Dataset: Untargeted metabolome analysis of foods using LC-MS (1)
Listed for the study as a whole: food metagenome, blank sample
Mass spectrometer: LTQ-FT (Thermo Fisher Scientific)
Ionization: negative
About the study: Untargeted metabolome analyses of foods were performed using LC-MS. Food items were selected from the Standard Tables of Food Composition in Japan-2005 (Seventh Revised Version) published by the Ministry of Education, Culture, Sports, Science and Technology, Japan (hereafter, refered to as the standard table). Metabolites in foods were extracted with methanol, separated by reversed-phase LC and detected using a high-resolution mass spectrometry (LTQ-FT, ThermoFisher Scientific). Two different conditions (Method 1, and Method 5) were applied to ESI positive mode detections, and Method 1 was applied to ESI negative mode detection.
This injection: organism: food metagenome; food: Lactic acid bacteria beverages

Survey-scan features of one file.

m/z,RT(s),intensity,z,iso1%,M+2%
379.083,6016,4.1e3,-,-,-
325.185,6019,1.3e4,-,-,-
271.228,6024,6.6e3,1,20,-
454.274,6024,4.8e3,-,-,-
457.204,6024,3.8e3,1,17,40
690.497,6027,5.4e3,-,-,-
461.235,6027,5.4e3,-,-,-
613.777,6027,5.1e3,-,-,-
407.284,6027,4.0e3,-,-,-
429.245,6030,1.3e4,-,-,-
475.214,6030,5.9e3,-,-,-
387.115,6030,5.7e3,-,-,-
454.274,6035,5.8e3,-,-,-
339.236,6035,5.5e3,-,-,-
690.516,6035,5.4e3,-,-,-
443.224,6038,1.3e4,-,-,-
377.086,6038,1.2e4,-,-,-
285.244,6038,7.4e3,1,20,-
445.221,6038,4.8e3,1,20,-
655.422,6038,4.4e3,-,-,-
521.220,6038,3.5e3,-,-,-
315.254,6041,1.5e4,-,-,-
357.247,6041,4.5e3,1,25,-
613.793,6043,5.1e3,-,-,-
789.163,6043,4.1e3,-,-,-
299.259,6046,2.5e4,-,-,-
431.242,6046,4.4e3,-,-,-
786.446,6049,9.6e3,-,-,-
467.233,6049,9.2e3,1,17,-
411.234,6049,7.0e3,1,20,-
413.201,6054,6.0e3,-,-,-
454.273,6054,5.9e3,-,-,-
339.200,6059,6.5e3,1,22,-
690.505,6059,4.9e3,-,-,-
789.146,6059,3.8e3,-,-,-
353.216,6059,3.7e3,-,-,-
341.109,6062,1.5e4,-,-,-
457.227,6062,3.7e3,1,20,-
297.244,6065,2.4e4,1,16,-
594.964,6067,2.7e4,1,11,-
315.254,6067,2.4e4,-,-,-
444.246,6067,5.6e3,-,-,-
690.487,6067,4.5e3,-,-,-
311.169,6070,1.9e4,1,19,5
339.236,6078,5.1e3,-,-,-
787.450,6080,4.2e3,-,-,-
454.275,6086,7.5e3,-,-,-
784.450,6094,1.5e4,-,-,-
613.799,6097,4.6e3,-,-,-
339.236,6099,5.4e3,-,-,-
444.246,6102,7.0e3,-,-,-
495.318,6107,7.5e3,1,20,-
709.530,6107,3.8e3,1,39,-
657.371,6110,7.9e3,1,40,14
785.453,6110,7.0e3,-,-,-
691.519,6110,6.5e3,1,30,-
454.274,6118,8.2e3,1,17,-
690.522,6118,5.1e3,-,-,-
789.169,6118,3.6e3,-,-,-
551.324,6123,5.2e3,-,-,-
513.239,6126,4.6e3,1,15,-
425.240,6129,6.8e3,-,-,-
613.793,6129,4.9e3,-,-,-
552.407,6129,3.6e3,-,-,-
325.185,6131,1.0e4,1,21,-
339.236,6131,4.5e3,-,-,-
690.509,6134,5.5e3,-,-,-
585.365,6137,7.7e3,1,26,-
454.275,6140,1.0e4,-,-,-
690.520,6142,5.0e3,-,-,-
457.318,6145,7.1e3,1,24,-
269.212,6148,3.9e3,1,16,-
407.284,6151,4.3e3,-,-,-
454.274,6153,9.0e3,-,-,-
641.377,6153,5.8e3,1,28,-
690.536,6153,5.0e3,-,-,-
613.809,6153,4.9e3,-,-,-
661.545,6156,2.2e4,1,32,7
397.255,6156,1.4e4,1,20,-
479.323,6156,1.1e4,1,27,-
675.525,6156,6.9e3,1,33,-
613.784,6156,5.4e3,-,-,-
343.268,6158,6.2e3,-,-,-
941.842,6158,5.5e3,1,68,22
690.501,6158,4.5e3,-,-,-
367.247,6158,3.9e3,-,-,-
1078.771,6166,4.8e3,-,-,-
399.252,6166,4.7e3,-,-,-
794.479,6169,6.2e3,-,-,-
454.275,6172,9.2e3,-,-,-
341.109,6177,5.4e3,-,-,-
755.529,6177,3.9e3,-,-,-
690.494,6180,4.0e3,-,-,-
613.775,6180,3.8e3,-,-,-
408.269,6186,9.1e3,-,-,-
575.321,6186,5.5e3,-,-,-
525.308,6189,4.5e3,1,17,-
1079.774,6189,4.0e3,-,-,-
573.325,6191,1.5e4,-,-,-
454.275,6197,1.0e4,1,12,-
